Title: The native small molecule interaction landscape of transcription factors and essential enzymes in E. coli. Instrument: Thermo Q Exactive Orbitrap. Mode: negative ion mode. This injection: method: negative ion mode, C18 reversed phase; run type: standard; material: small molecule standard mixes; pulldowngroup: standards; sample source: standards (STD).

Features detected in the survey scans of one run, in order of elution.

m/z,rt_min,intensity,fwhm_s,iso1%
454.856,3.94,1.7e4,9,-
201.076,3.96,6.8e4,8,-
283.050,3.96,6.4e4,4,-
300.099,3.96,3.7e4,76,-
221.022,3.96,3.5e4,86,-
270.113,3.96,2.8e4,6,-
479.250,3.96,2.2e4,43,-
289.108,3.96,2.2e4,6,-
531.317,3.96,1.8e4,11,-
251.127,3.96,1.5e4,8,-
331.140,3.96,1.4e4,8,-
369.127,3.98,5.7e4,13,-
314.115,3.98,3.4e4,53,-
162.034,3.98,3.1e4,12,-
211.097,3.98,2.5e4,13,-
547.312,3.98,2.4e4,42,-
164.983,3.98,2.3e4,82,-
519.281,3.98,2.2e4,36,-
270.926,3.98,2.1e4,19,-
509.114,3.98,2.1e4,5,-
485.276,3.98,2.0e4,12,-
367.176,3.98,1.9e4,45,-
277.868,3.98,1.7e4,10,-
425.148,3.98,1.7e4,5,-
283.118,3.98,1.7e4,12,-
357.155,3.98,1.6e4,12,-
167.070,3.98,1.4e4,9,-
325.201,4.00,7.0e4,16,-
397.224,4.00,5.1e4,22,-
281.118,4.00,4.4e4,5,-
297.170,4.00,4.4e4,20,-
223.133,4.00,3.2e4,12,-
231.160,4.00,2.7e4,13,-
371.124,4.00,1.8e4,6,-
233.861,4.00,1.7e4,17,-
223.848,4.00,1.6e4,9,-
239.092,4.00,1.5e4,7,-
245.175,4.00,1.4e4,9,-
243.066,4.01,3.8e4,15,-
351.217,4.01,1.9e4,9,-
348.175,4.03,7.9e4,4,-
203.945,4.03,5.5e4,125,-
301.165,4.03,3.9e4,81,-
471.259,4.03,2.5e4,49,-
501.270,4.03,2.3e4,34,-
503.286,4.03,2.1e4,35,-
237.149,4.03,2.1e4,15,-
469.243,4.03,1.7e4,12,-
214.909,4.03,1.6e4,18,-
281.176,4.05,6.7e4,17,-
225.025,4.05,6.5e4,5,-
267.160,4.05,4.1e4,40,-
240.058,4.05,3.8e4,5,-
421.225,4.05,3.0e4,6,-
441.249,4.05,2.7e4,40,-
271.134,4.05,2.0e4,4,-
535.312,4.05,2.0e4,12,-
301.129,4.05,1.5e4,13,-
337.184,4.07,7.8e4,15,-
183.010,4.07,4.9e4,57,-
320.186,4.07,4.6e4,7,-
271.064,4.07,2.0e4,14,-
343.139,4.07,1.8e4,8,-
515.286,4.07,1.7e4,9,-
266.017,4.07,1.5e4,9,-
367.213,4.08,4.7e4,15,-
273.170,4.08,2.8e4,25,-
405.213,4.08,2.7e4,83,-
385.139,4.08,2.1e4,10,-
428.888,4.08,1.9e4,11,-
217.126,4.08,1.8e4,5,-
422.884,4.10,5.9e4,94,-
220.026,4.10,4.3e4,64,-
200.858,4.10,2.8e4,55,-
255.090,4.10,2.1e4,5,-
233.029,4.10,2.1e4,24,-
287.114,4.10,1.8e4,18,-
256.191,4.12,4.8e4,5,-
329.139,4.12,4.6e4,6,-
371.243,4.12,4.0e4,28,-
339.217,4.12,3.9e4,15,-
345.228,4.12,2.8e4,43,-
298.145,4.14,5.3e4,7,-
399.238,4.14,5.2e4,49,-
197.060,4.14,4.5e4,10,-
369.191,4.14,3.8e4,49,-
192.102,4.14,3.6e4,6,-
209.154,4.14,3.4e4,6,-
411.239,4.14,3.1e4,52,-
185.060,4.14,2.7e4,7,-
367.118,4.14,2.2e4,16,-
461.276,4.14,1.9e4,9,-
258.089,4.15,7.5e4,4,-
383.142,4.15,6.8e4,14,-
314.176,4.15,6.7e4,6,-
445.114,4.15,5.9e4,6,-
309.113,4.15,5.3e4,4,-
329.152,4.15,4.6e4,5,-
165.091,4.15,3.8e4,6,-
417.249,4.15,3.4e4,43,-
268.074,4.15,3.3e4,6,-
229.942,4.15,2.6e4,47,-
529.301,4.15,2.5e4,13,-
214.058,4.15,2.4e4,4,-
158.940,4.15,1.9e4,64,-
419.243,4.17,7.8e4,4,-
465.248,4.17,7.8e4,4,-
361.151,4.17,7.8e4,4,-
491.122,4.17,7.3e4,5,-
175.075,4.17,7.2e4,7,-
413.104,4.17,6.5e4,5,-
393.100,4.17,6.4e4,4,-
377.127,4.17,5.9e4,4,-
305.175,4.17,5.9e4,4,-
353.131,4.17,5.2e4,4,-
355.212,4.17,4.6e4,45,-
161.934,4.17,4.5e4,132,-
268.134,4.17,4.4e4,6,-
155.107,4.17,4.2e4,11,-
305.048,4.17,3.8e4,57,-
230.938,4.17,3.6e4,101,-
185.521,4.17,3.5e4,4,-
205.122,4.17,3.5e4,4,-
164.047,4.17,3.4e4,5,-
307.041,4.17,3.2e4,50,-
235.133,4.17,3.0e4,4,-
320.058,4.17,3.0e4,5,-
491.286,4.17,2.5e4,57,-
216.853,4.17,2.5e4,39,-
257.103,4.17,2.5e4,39,-
447.260,4.17,2.2e4,56,-
531.317,4.17,2.0e4,17,-
401.182,4.17,1.9e4,12,-
331.155,4.19,6.6e4,8,-
388.140,4.19,6.2e4,5,-
296.129,4.19,4.9e4,6,-
297.135,4.19,2.8e4,34,-
197.117,4.19,2.4e4,7,-
475.291,4.19,2.4e4,35,-
297.065,4.19,2.3e4,4,-
403.270,4.19,1.8e4,13,-
545.296,4.19,1.8e4,33,-
257.118,4.21,6.7e4,4,-
533.296,4.21,2.2e4,23,-
523.233,4.21,2.0e4,5,-
503.286,4.21,2.0e4,5,-
237.149,4.21,1.9e4,12,-
445.244,4.22,4.2e4,14,-
307.194,4.22,3.7e4,24,-
413.254,4.22,3.2e4,46,-
288.034,4.22,2.6e4,55,-
291.124,4.24,7.7e4,5,-
357.228,4.24,5.6e4,37,-
251.165,4.24,3.1e4,28,-
174.023,4.24,2.2e4,57,-
517.302,4.24,2.1e4,24,-
162.967,4.24,2.1e4,66,-
287.113,4.24,2.0e4,12,-
287.222,4.26,7.7e4,12,-
295.155,4.26,3.5e4,6,-
295.191,4.26,3.0e4,34,-
521.218,4.26,2.4e4,11,-
415.270,4.26,2.4e4,21,-
242.184,4.26,2.2e4,4,-
459.260,4.26,2.2e4,45,-
469.157,4.28,4.5e4,14,-
397.158,4.28,4.4e4,15,-
231.142,4.28,2.3e4,17,-
387.238,4.28,1.7e4,18,-
179.841,4.28,1.6e4,8,-
301.129,4.28,1.5e4,6,-
337.204,4.29,4.3e4,16,-
444.865,4.29,3.7e4,50,-
333.207,4.29,1.7e4,6,-
453.144,4.31,6.8e4,9,-
359.150,4.31,4.4e4,9,-
245.175,4.31,3.3e4,7,-
521.131,4.31,2.4e4,4,-
235.170,4.31,2.4e4,4,-
381.145,4.31,2.2e4,4,-
381.228,4.33,4.9e4,26,-
372.901,4.33,3.8e4,56,-
345.155,4.33,3.2e4,113,-
368.912,4.33,3.2e4,40,-
232.914,4.33,3.2e4,37,-
360.913,4.33,3.0e4,28,-
328.890,4.33,3.0e4,96,-
191.945,4.33,2.9e4,37,-
440.888,4.33,2.8e4,39,-
200.988,4.33,2.3e4,49,-
292.926,4.33,2.2e4,35,-
270.926,4.33,2.1e4,16,-
406.906,4.33,1.9e4,8,-
324.939,4.33,1.9e4,14,-
355.156,4.35,7.0e4,7,-
437.254,4.35,4.7e4,10,-
369.228,4.35,4.1e4,24,-
276.948,4.35,3.4e4,40,-
390.893,4.35,2.2e4,52,-
395.207,4.35,1.7e4,12,-
